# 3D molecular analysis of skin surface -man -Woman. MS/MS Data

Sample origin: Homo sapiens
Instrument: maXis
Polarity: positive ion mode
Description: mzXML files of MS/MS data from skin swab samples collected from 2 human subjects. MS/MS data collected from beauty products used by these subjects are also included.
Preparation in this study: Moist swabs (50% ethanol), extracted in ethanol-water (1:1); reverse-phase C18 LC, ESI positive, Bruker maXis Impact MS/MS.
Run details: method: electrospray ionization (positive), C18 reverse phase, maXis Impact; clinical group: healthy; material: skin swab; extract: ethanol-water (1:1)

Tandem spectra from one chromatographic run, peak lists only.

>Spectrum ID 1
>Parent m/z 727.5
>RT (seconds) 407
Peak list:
* 727.8 <15>
* 727.5 <100>
* 724.4 <15>
* 661.1 <18>
* 655.4 <18>
* 645.0 <20>
* 643.4 <14>
* 601.3 <18>
* 550.2 <22>
* 510.3 <15>
* 491.1 <15>
* 468.5 <14>
* 466.2 <16>
* 463.3 <31>
* 460.8 <18>
* 457.9 <16>
* 435.2 <18>
* 392.6 <17>
* 382.3 <20>
* 378.1 <17>
* 375.2 <44>
* 353.7 <24>
* 337.1 <19>
* 315.2 <17>
* 303.8 <21>
* 295.2 <22>
* 287.1 <20>
* 271.1 <14>
* 215.1 <17>
* 186.1 <17>
* 184.1 <26>
* 117.1 <15>
* 105.6 <16>
* 104.2 <23>
* 101.9 <14>
* 80.4 <15>

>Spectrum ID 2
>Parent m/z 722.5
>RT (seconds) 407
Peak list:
* 722.5 <100>
* 719.9 <47>
* 708.5 <47>
* 702.1 <47>
* 702.1 <44>
* 680.3 <63>
* 657.4 <58>
* 638.5 <78>
* 635.6 <42>
* 626.4 <32>
* 625.4 <71>
* 623.9 <47>
* 568.6 <49>
* 564.6 <10>
* 548.9 <53>
* 546.3 <68>
* 520.8 <54>
* 494.8 <78>
* 475.8 <24>
* 459.3 <46>
* 419.2 <61>
* 371.1 <32>
* 365.1 <63>
* 356.9 <61>
* 333.9 <51>
* 292.2 <66>
* 291.2 <75>
* 281.0 <51>
* 247.2 <56>
* 233.7 <10>
* 227.4 <27>
* 227.0 <37>
* 177.1 <68>
* 98.5 <61>

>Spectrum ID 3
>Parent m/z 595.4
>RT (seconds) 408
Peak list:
* 595.6 <8>
* 595.5 <8>
* 595.4 <100>
* 593.3 <13>
* 593.2 <15>
* 592.5 <7>
* 527.6 <2>
* 523.3 <11>
* 518.4 <15>
* 518.4 <10>
* 517.4 <14>
* 510.2 <7>
* 509.3 <19>
* 496.4 <6>
* 495.4 <11>
* 443.8 <15>
* 421.2 <6>
* 419.2 <13>
* 315.2 <8>
* 303.1 <14>
* 288.1 <16>
* 278.2 <6>
* 271.2 <6>
* 244.9 <2>
* 240.5 <18>
* 144.0 <15>
* 142.1 <17>

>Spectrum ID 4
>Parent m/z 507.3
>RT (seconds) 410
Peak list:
* 507.7 <8>
* 507.5 <5>
* 507.3 <100>
* 504.4 <15>
* 500.3 <5>
* 483.5 <11>
* 470.1 <15>
* 461.8 <14>
* 457.3 <15>
* 437.2 <14>
* 426.9 <16>
* 421.2 <23>
* 418.9 <11>
* 405.8 <14>
* 400.0 <27>
* 394.9 <11>
* 388.0 <22>
* 373.9 <15>
* 324.7 <17>
* 318.0 <7>
* 316.4 <15>
* 290.9 <15>
* 272.2 <16>
* 200.3 <7>
* 156.9 <11>
* 155.1 <12>
* 127.0 <19>
* 121.4 <13>

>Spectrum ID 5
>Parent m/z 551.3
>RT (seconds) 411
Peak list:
* 551.4 <100>
* 551.2 <8>
* 549.2 <6>
* 548.4 <7>
* 548.3 <8>
* 539.8 <7>
* 532.5 <8>
* 503.9 <6>
* 494.6 <6>
* 488.8 <8>
* 480.9 <8>
* 479.3 <6>
* 460.3 <8>
* 430.9 <9>
* 417.0 <7>
* 382.0 <6>
* 365.2 <7>
* 364.2 <6>
* 363.2 <7>
* 362.9 <6>
* 354.2 <7>
* 345.0 <6>
* 338.1 <6>
* 337.1 <8>
* 325.2 <8>
* 307.1 <7>
* 254.0 <7>
* 252.9 <6>
* 242.1 <7>
* 238.1 <7>
* 232.6 <9>
* 227.3 <9>
* 227.0 <7>
* 210.1 <6>
* 188.1 <10>
* 128.1 <6>

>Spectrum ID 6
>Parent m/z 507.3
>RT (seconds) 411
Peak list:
* 507.5 <4>
* 507.3 <100>
* 504.3 <7>
* 447.6 <9>
* 436.2 <5>
* 428.2 <14>
* 425.2 <11>
* 422.2 <12>
* 421.2 <11>
* 421.2 <6>
* 421.0 <16>
* 420.2 <9>
* 405.5 <10>
* 387.9 <9>
* 315.0 <4>
* 230.4 <18>
* 171.1 <11>
* 158.4 <9>
* 144.0 <18>
* 139.1 <7>
* 138.3 <12>
* 124.8 <7>
* 122.9 <8>
* 78.6 <4>

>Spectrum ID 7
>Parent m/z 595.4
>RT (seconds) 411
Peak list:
* 595.4 <100>
* 593.3 <23>
* 517.4 <29>
* 512.4 <35>
* 462.9 <32>
* 436.3 <29>
* 433.3 <21>
* 365.1 <32>
* 347.2 <32>
* 333.2 <42>
* 331.2 <26>
* 275.1 <22>
* 256.9 <27>
* 255.1 <35>
* 243.9 <20>
* 233.3 <38>
* 212.3 <26>
* 157.2 <8>
* 142.9 <35>

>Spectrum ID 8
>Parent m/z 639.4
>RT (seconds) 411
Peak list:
* 639.4 <100>
* 637.4 <13>
* 626.4 <11>
* 603.7 <18>
* 596.2 <24>
* 575.1 <27>
* 524.4 <13>
* 519.8 <23>
* 420.9 <8>
* 388.8 <29>
* 382.9 <27>
* 366.1 <36>
* 365.1 <40>
* 358.8 <19>
* 311.3 <23>
* 305.9 <23>
* 303.1 <32>
* 283.3 <31>
* 276.6 <25>
* 271.2 <25>
* 213.1 <17>
* 176.9 <27>
* 155.5 <8>

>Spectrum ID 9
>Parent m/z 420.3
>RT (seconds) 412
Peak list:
* 420.4 <15>
* 420.4 <15>
* 420.3 <100>
* 420.2 <42>
* 418.4 <28>
* 418.0 <11>
* 400.6 <13>
* 399.8 <27>
* 374.0 <12>
* 373.9 <40>
* 325.3 <23>
* 307.9 <26>
* 296.2 <36>
* 285.0 <35>
* 256.8 <32>
* 254.2 <25>
* 167.5 <38>
* 164.9 <32>
* 135.0 <21>

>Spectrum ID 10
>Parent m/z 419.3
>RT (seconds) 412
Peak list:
* 419.6 <3>
* 419.4 <5>
* 419.3 <100>
* 419.1 <6>
* 419.1 <5>
* 418.9 <5>
* 417.4 <7>
* 417.3 <7>
* 416.4 <2>
* 411.0 <4>
* 409.5 <7>
* 408.0 <4>
* 406.9 <6>
* 397.7 <7>
* 377.0 <9>
* 372.3 <7>
* 370.9 <5>
* 363.2 <8>
* 352.0 <2>
* 350.6 <6>
* 337.1 <7>
* 309.2 <5>
* 293.1 <11>
* 256.3 <7>
* 251.9 <3>
* 216.9 <3>
* 197.1 <3>
* 186.7 <9>
* 177.1 <7>
* 161.0 <7>
* 159.0 <7>
* 155.1 <10>
* 122.2 <6>
* 108.0 <5>
* 96.3 <3>

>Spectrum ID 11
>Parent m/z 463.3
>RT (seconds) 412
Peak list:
* 463.5 <8>
* 463.4 <6>
* 463.3 <100>
* 463.2 <6>
* 463.0 <4>
* 461.3 <11>
* 435.9 <4>
* 389.3 <8>
* 386.8 <11>
* 377.2 <12>
* 377.1 <12>
* 366.8 <7>
* 364.9 <2>
* 347.1 <11>
* 332.2 <10>
* 323.7 <12>
* 298.2 <12>
* 276.2 <19>
* 263.3 <16>
* 254.8 <11>
* 215.1 <7>
* 186.1 <13>
* 159.0 <13>
* 153.1 <2>
* 123.0 <10>
* 111.1 <14>
* 76.3 <2>

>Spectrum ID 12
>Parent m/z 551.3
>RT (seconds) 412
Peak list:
* 551.3 <100>
* 551.0 <15>
* 548.3 <18>
* 546.7 <20>
* 543.5 <8>
* 528.3 <30>
* 520.8 <36>
* 483.9 <25>
* 466.3 <14>
* 465.2 <26>
* 397.2 <30>
* 388.2 <22>
* 332.9 <27>
* 315.0 <29>
* 287.2 <26>
* 197.0 <24>
* 186.1 <18>
* 157.1 <26>
* 156.1 <29>
* 142.1 <6>
* 84.4 <4>
